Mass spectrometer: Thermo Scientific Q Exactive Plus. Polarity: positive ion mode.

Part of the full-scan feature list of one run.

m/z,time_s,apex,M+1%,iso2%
453.2855,480,1.1e6,41,-
364.2438,483,6.5e5,29,-
514.2731,483,5.1e5,57,-
343.1390,484,3.5e6,17,-
388.1968,484,3.1e6,19,4
365.1209,484,2.1e6,16,-
237.0759,484,1.6e6,10,-
798.4691,484,1.2e6,39,11
606.3330,484,9.7e5,29,-
391.2252,485,2.8e6,38,-
422.2671,485,1.5e6,44,-
856.5472,486,5.5e5,46,-
828.5157,486,4.2e6,42,10
437.2906,486,3.0e6,41,-
444.2439,486,1.7e6,20,-
428.7773,486,5.8e5,37,-
425.7524,486,5.7e5,39,-
415.2418,487,1.8e6,38,-
628.1869,487,1.0e6,32,-
406.7288,487,6.2e5,-,-
404.2329,488,1.4e6,41,-
619.3533,488,1.3e6,27,-
412.7462,488,5.8e5,-,-
475.2985,489,8.9e5,52,-
842.4949,493,8.0e5,39,13
386.2566,493,7.7e5,40,-
413.2380,494,2.6e6,40,-
444.2802,494,1.1e6,39,-
665.2814,494,5.4e5,43,-
119.0491,494,5.1e5,-,-
302.1023,494,1.2e6,16,-
222.1126,494,8.9e5,12,-
872.5418,495,2.8e6,41,12
459.3035,495,2.5e6,50,-
447.7657,495,5.4e5,43,-
628.1869,496,1.5e6,24,6
497.3115,496,8.8e5,51,-
650.3591,496,8.8e5,32,11
437.2546,497,1.9e6,39,-
426.2460,497,1.3e6,46,-
434.7593,497,5.8e5,-,-
428.7416,498,6.1e5,45,-
262.2379,498,5.2e5,-,-
560.9386,499,1.7e6,89,-
253.1510,499,1.3e6,22,-
349.2203,500,2.9e6,34,-
340.7071,500,1.6e6,35,-
318.1964,500,1.3e6,29,-
423.7110,500,1.2e6,53,-
886.5214,500,7.0e5,36,14
663.3798,500,6.9e5,31,-
271.0602,501,9.7e5,18,-
466.2935,502,9.0e5,56,-
408.2698,502,8.9e5,39,-
399.7568,502,5.1e5,42,-
435.2513,502,2.8e6,43,-
481.3167,503,3.1e6,42,-
432.2229,503,3.0e6,21,4
387.1649,503,2.8e6,21,2
916.5681,503,2.6e6,43,15
488.2699,503,1.8e6,21,-
409.1469,503,1.5e6,19,-
469.7785,503,6.5e5,45,-
237.0755,503,6.2e5,11,-
598.1764,504,1.0e6,28,-
519.3246,504,9.6e5,43,-
459.2677,505,1.8e6,47,-
448.2592,506,1.1e6,49,-
227.1280,506,9.3e5,13,-
252.1432,507,5.9e5,25,-
176.0707,508,1.6e6,10,-
694.3854,508,8.6e5,29,-
450.7543,508,6.1e5,47,-
130.0652,508,5.1e5,-,-
332.1130,509,1.0e6,18,-
724.4319,510,4.4e6,34,9
362.7198,510,3.8e6,31,-
457.2641,510,2.7e6,47,-
503.3297,510,2.1e6,50,-
340.2092,510,2.0e6,34,-
488.3066,510,9.5e5,50,-
430.2826,510,8.8e5,48,-
354.2066,510,6.4e5,46,-
98.9841,511,4.4e6,-,-
960.5941,511,1.8e6,50,14
541.3374,511,7.0e5,56,-
491.7915,511,5.4e5,50,-
218.2116,512,4.3e6,13,-
351.0168,512,3.4e6,15,4
340.1214,512,5.3e5,19,-
187.1265,513,8.2e5,-,-
481.2807,514,2.1e6,44,-
470.2721,514,9.9e5,56,-
174.1853,514,6.5e5,-,-
127.0155,515,3.4e6,-,-
228.1361,515,2.2e6,9,-
205.0602,515,7.8e5,-,-
88.0758,516,2.8e6,-,-
472.7674,516,7.2e5,53,-
378.2229,518,9.4e5,40,-
510.3201,518,8.4e5,41,-
738.4115,518,7.3e5,36,11
487.7906,518,4.7e6,55,-
479.2772,518,2.4e6,51,-
271.0602,518,2.2e6,16,-
431.1913,518,2.0e6,20,-
525.3432,518,1.9e6,49,-
532.2962,518,1.5e6,24,6
476.2490,518,1.5e6,23,-
1004.6212,518,1.3e6,50,16
563.3510,518,7.2e5,61,-
513.8045,518,5.8e5,31,-
453.1732,518,5.6e5,27,-
452.2959,519,8.2e5,48,-
384.7331,520,4.7e6,37,-
768.4586,520,2.5e6,38,10
362.2223,520,2.0e6,34,-
376.2200,520,1.2e6,37,-
492.2852,521,1.0e6,58,-
503.2938,522,2.1e6,47,-
494.7805,524,6.6e5,51,-
501.2903,525,2.3e6,52,-
319.1653,525,1.9e6,21,-
509.8036,526,4.3e6,51,-
547.3561,526,1.8e6,54,-
1048.6470,526,1.2e6,53,19
532.3330,526,6.7e5,45,-
585.3640,526,5.7e5,61,-
535.8174,526,5.6e5,47,-
303.1704,526,1.5e6,19,-
474.3089,526,8.0e5,43,-
309.2273,528,3.3e6,16,2
400.2361,528,1.6e6,40,-
326.2538,528,1.0e6,16,-
514.2984,528,9.0e5,58,-
391.7227,528,5.5e5,39,-
525.3069,529,1.8e6,49,-
812.4850,529,1.7e6,39,9
384.2356,529,1.4e6,-,-
398.2331,530,1.3e6,41,-
262.2380,530,5.9e5,-,-
335.1603,530,6.2e5,20,-
462.1970,530,5.7e5,19,-
576.3226,531,1.2e6,26,-
516.7936,531,7.0e5,51,-
607.3771,531,5.5e5,62,-
531.8168,532,4.0e6,55,-
523.3034,532,2.3e6,52,-
475.2174,532,1.6e6,24,-
569.3702,532,1.3e6,50,-
520.2751,532,9.7e5,30,-
1092.6732,532,7.7e5,48,-
496.3219,534,6.1e5,53,-
202.1437,534,5.1e5,-,-
536.3112,534,7.8e5,53,-
496.3031,534,6.8e5,28,-
88.0758,535,2.8e6,-,-
281.1020,536,5.3e5,-,-
303.1704,537,1.5e6,18,-
413.7357,537,6.9e5,45,-
324.2381,537,6.5e5,16,-
422.2489,538,2.0e6,40,-
420.2459,538,1.9e6,41,-
547.3196,538,1.7e6,52,-
267.1228,538,1.2e6,19,-
406.2484,538,1.2e6,-,-
856.5106,538,1.2e6,47,-
538.8064,538,7.2e5,45,-
553.8300,538,3.5e6,55,-
545.3163,538,2.1e6,54,-
379.5715,538,1.4e6,49,-
373.8960,538,1.2e6,57,-
390.9226,538,1.2e6,50,-
591.3833,538,9.5e5,59,-
385.2468,538,8.2e5,-,-
1136.6997,538,7.8e5,52,19
518.3351,541,6.4e5,45,-
558.3246,541,5.8e5,62,-
319.1655,542,2.0e6,19,-
506.2230,543,8.4e5,25,-
569.3331,543,1.5e6,55,-
620.3487,543,9.9e5,33,-
394.2471,544,3.0e6,61,-
388.5715,544,1.9e6,61,-
519.2435,544,1.2e6,28,-
613.3964,544,7.9e5,54,-
564.3017,544,6.5e5,30,-
560.8198,544,5.8e5,47,-
1180.7261,544,5.3e5,55,-
395.5826,544,5.2e5,49,-
575.8432,545,2.9e6,54,-
399.9226,545,2.4e6,59,-
567.3298,545,1.6e6,62,-
442.2593,546,2.1e6,47,-
444.2623,546,2.1e6,43,-
435.7490,546,9.3e5,44,-
428.2619,546,9.0e5,-,-
900.5367,546,8.4e5,45,-
473.3012,546,5.1e5,37,-
540.3480,547,5.6e5,50,-
591.3458,549,1.4e6,66,-
414.5978,550,4.4e6,63,-
408.9223,551,4.5e6,57,-
604.3662,551,3.6e6,61,-
403.2468,551,3.1e6,67,-
410.2577,551,1.2e6,62,-
635.4092,551,5.8e5,56,-
398.9067,551,5.1e5,49,-
597.8560,551,2.5e6,58,-
589.3427,551,1.4e6,65,-
277.0473,551,5.7e5,-,-
472.7853,553,4.8e6,46,-
464.2722,553,1.9e6,46,-
944.5625,553,6.8e5,43,-
466.2751,554,2.0e6,48,-
496.3032,554,1.1e6,26,-
457.7618,554,8.8e5,36,-
550.2490,554,8.6e5,24,-
253.1510,554,7.9e5,32,-
563.2697,555,1.1e6,27,-
664.3747,555,9.7e5,30,-
608.3274,555,5.2e5,22,-
417.9223,555,4.6e6,57,-
626.3794,555,3.2e6,63,-
184.1153,555,1.8e6,9,-
338.1057,555,5.4e5,-,-
619.8692,556,2.0e6,66,-
611.3560,556,1.1e6,62,-
413.5821,556,9.1e5,67,-
407.9065,556,6.0e5,59,-
424.9332,557,2.6e6,62,-
613.3590,557,1.5e6,54,-
419.2577,557,9.7e5,55,-
467.2405,557,5.5e5,21,-
486.2850,560,2.2e6,48,-
988.5884,560,5.6e5,46,-
656.9053,561,4.3e6,62,-
648.3921,561,2.5e6,61,-
488.2881,561,2.2e6,48,-
635.3717,561,1.2e6,65,-
479.7750,561,9.5e5,49,-
458.9688,561,5.6e5,99,-
650.3953,562,4.0e6,58,-
641.8821,562,1.6e6,60,-
428.2575,562,1.4e6,67,-
633.3688,562,1.1e6,60,-
422.5817,562,1.0e6,60,-
439.6085,563,3.7e6,64,-
433.9331,563,1.4e6,61,-
279.1804,563,9.0e5,14,-
296.2069,563,5.8e5,17,-
607.2958,564,9.3e5,35,-
594.2754,564,8.4e5,-,-
708.4010,564,8.2e5,35,-
436.9293,564,7.0e5,-,-
678.9187,566,2.6e6,72,-
670.4053,566,1.5e6,63,-
473.6438,566,9.0e5,55,-
465.9514,566,5.3e5,60,-
516.8114,567,4.5e6,57,-
657.3851,567,1.0e6,65,-
672.4086,567,2.9e6,70,-
508.2983,567,2.2e6,54,-
442.9330,567,2.1e6,70,-
448.6085,567,2.0e6,60,-
437.2573,567,1.3e6,67,-
663.8953,567,1.3e6,61,-
655.3822,567,7.0e5,65,-
236.1283,567,6.9e5,-,-
510.3013,568,2.3e6,51,-
501.7880,568,1.0e6,54,-
444.2684,568,7.0e5,59,-
493.2745,568,5.2e5,46,-
451.6048,569,8.6e5,-,-
445.9297,569,5.1e5,65,-
679.3978,570,8.2e5,61,-
613.2996,570,5.9e5,36,-
709.4449,571,4.6e6,65,-
700.9318,571,1.6e6,78,-
692.4185,571,9.7e5,65,-
488.3195,571,7.4e5,87,-
287.0915,571,1.6e6,15,-
457.6083,572,2.2e6,68,-
463.2839,572,2.1e6,64,-
694.4216,572,1.9e6,67,-
451.9326,572,1.7e6,62,-
685.9083,572,8.0e5,65,-
538.8243,573,4.2e6,53,-
530.3111,573,2.3e6,54,-
651.3222,573,9.3e5,30,-
458.9436,573,9.2e5,69,-
638.3017,573,7.7e5,34,-
752.4272,573,5.1e5,37,-
532.3142,574,1.9e6,50,-
466.2791,574,8.0e5,-,-
385.2306,574,5.9e5,38,-
523.8010,575,7.7e5,50,-
287.0552,575,7.2e5,15,-
731.4580,575,3.1e6,76,-
722.9448,575,1.0e6,72,-
502.9949,575,7.2e5,78,-
222.1854,575,6.0e5,-,-
714.4316,575,5.2e5,83,-
472.2837,577,2.3e6,67,-
477.9592,577,2.1e6,76,-
466.6082,577,1.5e6,67,-
716.4346,577,1.3e6,65,-
701.4106,577,5.2e5,64,-
473.6190,578,1.2e6,55,-
303.0500,578,8.2e5,18,-
480.9555,579,8.6e5,-,-
475.2805,579,5.4e5,75,-
560.8376,579,3.2e6,60,-
552.3241,579,1.7e6,61,-
753.4711,580,2.3e6,79,-
554.3275,580,1.9e6,54,-
744.9580,580,7.6e5,66,-
492.6345,581,2.4e6,69,-
486.9589,581,2.3e6,74,-
738.4476,581,8.7e5,78,-
695.3482,581,7.5e5,35,-
545.8138,581,7.2e5,67,-
481.2839,582,1.7e6,70,-
488.2943,582,1.1e6,70,-
407.2438,582,9.2e5,37,-
682.3278,582,7.0e5,36,-
767.7339,582,5.4e5,-,-
767.5334,582,5.2e5,-,-
767.9345,582,5.1e5,-,-
495.6308,583,9.0e5,-,-
489.9556,583,6.3e5,72,-
775.4844,584,2.0e6,75,-
343.1916,584,5.8e5,36,-
532.3447,584,5.6e5,76,-
582.8506,585,2.9e6,55,-
574.3376,585,1.5e6,60,-
501.6345,586,2.5e6,79,-
507.3100,586,2.3e6,78,-
495.9591,586,2.0e6,82,-
576.3406,586,1.9e6,58,-
760.4610,586,6.9e5,78,-
502.9697,587,1.3e6,71,-
510.3064,587,7.9e5,-,-
567.8276,587,6.6e5,59,-
497.2941,587,5.5e5,69,-
504.6313,587,5.3e5,89,-
756.4008,588,4.5e6,37,10
797.4973,588,1.4e6,78,-
739.3745,588,6.7e5,35,-
429.2570,589,1.2e6,39,-
604.8636,590,2.7e6,60,-
521.9853,590,2.2e6,75,-
516.3099,590,2.1e6,80,-
510.6350,590,1.7e6,77,-
596.3502,590,1.5e6,54,-
726.3543,590,5.7e5,33,-
251.1081,590,5.5e5,-,-
782.4739,590,5.1e5,83,-
524.9816,591,6.4e5,-,-
598.3535,591,1.8e6,53,-
517.6450,591,1.4e6,72,-
432.1864,591,7.5e5,19,-
535.3253,592,4.7e6,79,-
819.5105,592,1.1e6,78,-
365.2047,592,1.1e6,35,-
589.8403,592,6.7e5,56,-
536.6606,594,2.4e6,75,-
530.9851,594,2.2e6,76,-
525.3100,594,1.6e6,79,-
800.4269,595,3.8e6,39,11
532.3201,595,1.3e6,72,-
618.3635,595,1.3e6,58,-
533.9812,595,5.4e5,67,-
626.8767,596,2.1e6,63,-
429.6050,596,1.4e6,61,-
539.6569,596,6.4e5,-,-
423.9295,596,5.6e5,63,-
770.3801,596,5.4e5,36,-
526.6444,596,5.3e5,79,-
520.9686,596,5.2e5,70,-
550.0005,596,4.4e6,82,-
451.2699,596,1.2e6,52,-
841.5235,596,9.5e5,76,-
452.3119,596,8.3e5,-,-
293.1960,596,6.8e5,17,-
243.1108,597,2.3e6,24,-
620.3666,597,1.6e6,55,-
503.2245,597,6.0e5,-,-
551.3360,598,2.0e6,76,-
545.6604,598,1.9e6,74,-
539.9858,598,1.4e6,85,-
252.1161,598,5.0e5,-,-
554.3325,599,5.4e5,-,-
564.6762,600,4.1e6,87,-
387.2176,600,1.4e6,37,-
546.9955,600,1.3e6,77,-
640.3767,600,9.9e5,65,-
476.2126,600,9.8e5,24,-
424.0100,600,7.5e5,-,-
423.7590,600,6.9e5,-,-
